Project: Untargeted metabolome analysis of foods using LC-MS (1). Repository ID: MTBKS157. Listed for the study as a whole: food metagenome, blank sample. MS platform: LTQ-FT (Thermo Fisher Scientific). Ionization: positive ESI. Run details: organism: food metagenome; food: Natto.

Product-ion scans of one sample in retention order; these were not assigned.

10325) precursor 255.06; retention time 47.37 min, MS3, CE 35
    mass=199.092, height=1000
    mass=227.163, height=841
    mass=136.906, height=363
    mass=237.117, height=336
    mass=145.007, height=123
    mass=157.037, height=107
    mass=211.125, height=106
    mass=185.081, height=50
    mass=213.082, height=50
    mass=181.034, height=44
    mass=209.203, height=42

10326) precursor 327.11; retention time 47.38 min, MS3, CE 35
    mass=282.267, height=1000
    mass=214.164, height=526
    mass=212.738, height=219
    mass=228.151, height=120
    mass=227.008, height=113
    mass=185.190, height=89

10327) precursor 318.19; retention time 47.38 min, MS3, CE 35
    mass=301.155, height=1000

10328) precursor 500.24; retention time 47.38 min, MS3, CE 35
    mass=415.274, height=1000
    mass=387.249, height=298
    mass=472.255, height=274
    mass=369.196, height=172
    mass=482.415, height=163
    mass=284.109, height=88
    mass=301.173, height=78
    mass=318.265, height=73
    mass=454.219, height=43

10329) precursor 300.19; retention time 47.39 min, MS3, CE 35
    mass=168.931, height=1000
    mass=140.953, height=132

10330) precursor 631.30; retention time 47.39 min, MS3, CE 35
    mass=587.378, height=1000
    mass=559.431, height=918
    mass=546.674, height=290

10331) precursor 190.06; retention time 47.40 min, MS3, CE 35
    mass=172.043, height=1000
    mass=118.961, height=226
    mass=162.078, height=92
    mass=131.066, height=75
    mass=173.088, height=70
    mass=145.134, height=69

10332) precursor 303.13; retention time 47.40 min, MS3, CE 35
    mass=190.147, height=1000
    mass=258.134, height=77
    mass=154.386, height=77
    mass=285.259, height=68
    mass=259.304, height=58
    mass=188.090, height=57

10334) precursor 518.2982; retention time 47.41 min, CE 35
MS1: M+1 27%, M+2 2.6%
    mass=318.186, height=1000
    mass=500.251, height=696
    mass=369.220, height=544
    mass=301.191, height=325
    mass=387.180, height=323
    mass=472.183, height=119
    mass=405.206, height=71

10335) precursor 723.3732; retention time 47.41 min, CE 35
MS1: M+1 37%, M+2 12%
    mass=505.278, height=1000
    mass=592.290, height=516
    mass=705.455, height=134
    mass=374.225, height=61
    mass=445.144, height=45

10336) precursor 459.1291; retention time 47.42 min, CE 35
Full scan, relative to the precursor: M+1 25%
    mass=255.090, height=1000

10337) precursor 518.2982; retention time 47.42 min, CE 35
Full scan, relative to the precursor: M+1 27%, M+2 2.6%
    mass=318.207, height=1000
    mass=500.230, height=688
    mass=369.158, height=445
    mass=501.332, height=333
    mass=319.187, height=323
    mass=387.094, height=285
    mass=301.178, height=279
    mass=370.172, height=199
    mass=388.208, height=138
    mass=302.209, height=89
    mass=472.313, height=69
    mass=405.166, height=68
    mass=473.273, height=60

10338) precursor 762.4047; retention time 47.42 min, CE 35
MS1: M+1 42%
    mass=300.271, height=1000
    mass=744.680, height=774
    mass=571.569, height=583
    mass=435.344, height=546
    mass=726.468, height=460
    mass=375.136, height=451
    mass=691.574, height=418
    mass=560.416, height=379
    mass=631.649, height=378
    mass=463.311, height=351
    mass=588.594, height=338
    mass=732.925, height=337
    mass=316.170, height=311
    mass=551.736, height=280
    mass=607.476, height=280
    mass=649.287, height=262
    mass=596.238, height=235
    mass=603.544, height=209

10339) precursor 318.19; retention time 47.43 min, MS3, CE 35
    mass=301.155, height=1000

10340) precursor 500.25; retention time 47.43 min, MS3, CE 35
    mass=415.228, height=1000
    mass=387.213, height=260
    mass=482.330, height=234
    mass=472.224, height=230
    mass=369.297, height=141
    mass=318.285, height=119
    mass=284.157, height=96
    mass=301.219, height=57
    mass=483.361, height=44

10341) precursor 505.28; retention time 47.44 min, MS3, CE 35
    mass=374.243, height=1000
    mass=226.977, height=698
    mass=279.224, height=360
    mass=487.360, height=343
    mass=418.243, height=178
    mass=199.065, height=119
    mass=459.413, height=107
    mass=408.296, height=71
    mass=392.312, height=64

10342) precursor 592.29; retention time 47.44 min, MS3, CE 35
    mass=574.395, height=1000
    mass=374.288, height=508
    mass=564.424, height=497
    mass=427.057, height=336
    mass=399.263, height=230
    mass=432.351, height=135
    mass=547.396, height=118
    mass=445.075, height=95
    mass=366.348, height=93
    mass=406.267, height=77
    mass=285.148, height=76
    mass=477.180, height=72
    mass=450.157, height=58
    mass=491.363, height=58
    mass=227.169, height=49

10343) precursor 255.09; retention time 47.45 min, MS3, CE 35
    mass=199.129, height=1000
    mass=227.116, height=521
    mass=136.905, height=432
    mass=237.157, height=218
    mass=145.057, height=66
    mass=157.173, height=56
    mass=211.193, height=52
    mass=209.127, height=43

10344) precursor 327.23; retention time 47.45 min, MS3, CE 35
    mass=282.286, height=1000
    mass=213.253, height=978
    mass=214.124, height=524
    mass=228.198, height=433
    mass=281.183, height=306
    mass=309.557, height=138
    mass=298.982, height=112
    mass=212.067, height=85
    mass=227.321, height=51

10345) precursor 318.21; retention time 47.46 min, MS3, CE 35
    mass=301.156, height=1000

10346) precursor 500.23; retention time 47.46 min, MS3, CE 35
    mass=415.135, height=1000
    mass=472.282, height=296
    mass=387.181, height=285
    mass=482.264, height=273
    mass=369.196, height=197
    mass=284.041, height=103
    mass=318.128, height=88
    mass=301.195, height=81

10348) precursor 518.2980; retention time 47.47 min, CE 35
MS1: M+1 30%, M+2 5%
    mass=318.197, height=1000
    mass=500.223, height=625
    mass=369.166, height=515
    mass=301.227, height=303
    mass=387.093, height=260
    mass=472.249, height=112
    mass=405.122, height=65
    mass=482.322, height=55

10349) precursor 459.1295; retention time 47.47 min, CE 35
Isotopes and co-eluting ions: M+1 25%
    mass=255.073, height=1000

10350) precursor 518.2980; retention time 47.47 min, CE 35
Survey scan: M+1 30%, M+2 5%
    mass=318.212, height=1000
    mass=500.229, height=673
    mass=369.190, height=469
    mass=387.107, height=298
    mass=501.360, height=296
    mass=319.287, height=283
    mass=301.164, height=245
    mass=370.172, height=190
    mass=302.206, height=98
    mass=388.103, height=98
    mass=472.332, height=95
    mass=405.201, height=55
    mass=473.332, height=48

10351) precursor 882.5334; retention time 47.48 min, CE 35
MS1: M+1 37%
    mass=655.361, height=1000
    mass=636.433, height=671
    mass=864.471, height=655
    mass=520.319, height=281
    mass=619.430, height=204
    mass=751.486, height=154
    mass=618.699, height=143
    mass=524.513, height=121
    mass=407.074, height=112
    mass=537.381, height=91
    mass=409.297, height=62
    mass=847.262, height=46
    mass=492.113, height=42
    mass=438.140, height=42
    mass=766.662, height=41
    mass=734.283, height=41

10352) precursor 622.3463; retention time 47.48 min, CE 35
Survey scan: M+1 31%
    mass=491.177, height=1000
    mass=556.236, height=395
    mass=344.206, height=204
    mass=463.228, height=202
    mass=604.362, height=148
    mass=473.381, height=134
    mass=408.254, height=132
    mass=390.181, height=111
    mass=214.948, height=105
    mass=586.170, height=101
    mass=499.758, height=68
    mass=603.604, height=65
    mass=277.158, height=61
    mass=556.872, height=61
    mass=446.009, height=46

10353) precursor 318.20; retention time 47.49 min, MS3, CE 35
    mass=301.149, height=1000

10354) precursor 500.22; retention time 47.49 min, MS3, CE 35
    mass=415.278, height=1000
    mass=472.228, height=268
    mass=387.192, height=233
    mass=482.408, height=197
    mass=369.154, height=169
    mass=284.149, height=75
    mass=318.163, height=60
    mass=301.281, height=49

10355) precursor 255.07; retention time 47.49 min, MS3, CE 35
    mass=199.102, height=1000
    mass=227.095, height=603
    mass=136.975, height=582
    mass=237.105, height=221
    mass=144.905, height=91
    mass=211.044, height=63
    mass=157.135, height=56

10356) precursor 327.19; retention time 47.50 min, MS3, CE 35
    mass=214.099, height=1000
    mass=282.245, height=686
    mass=213.403, height=597
    mass=228.075, height=326
    mass=227.095, height=133
    mass=186.159, height=100
    mass=156.444, height=60
    mass=281.265, height=50
    mass=268.810, height=50
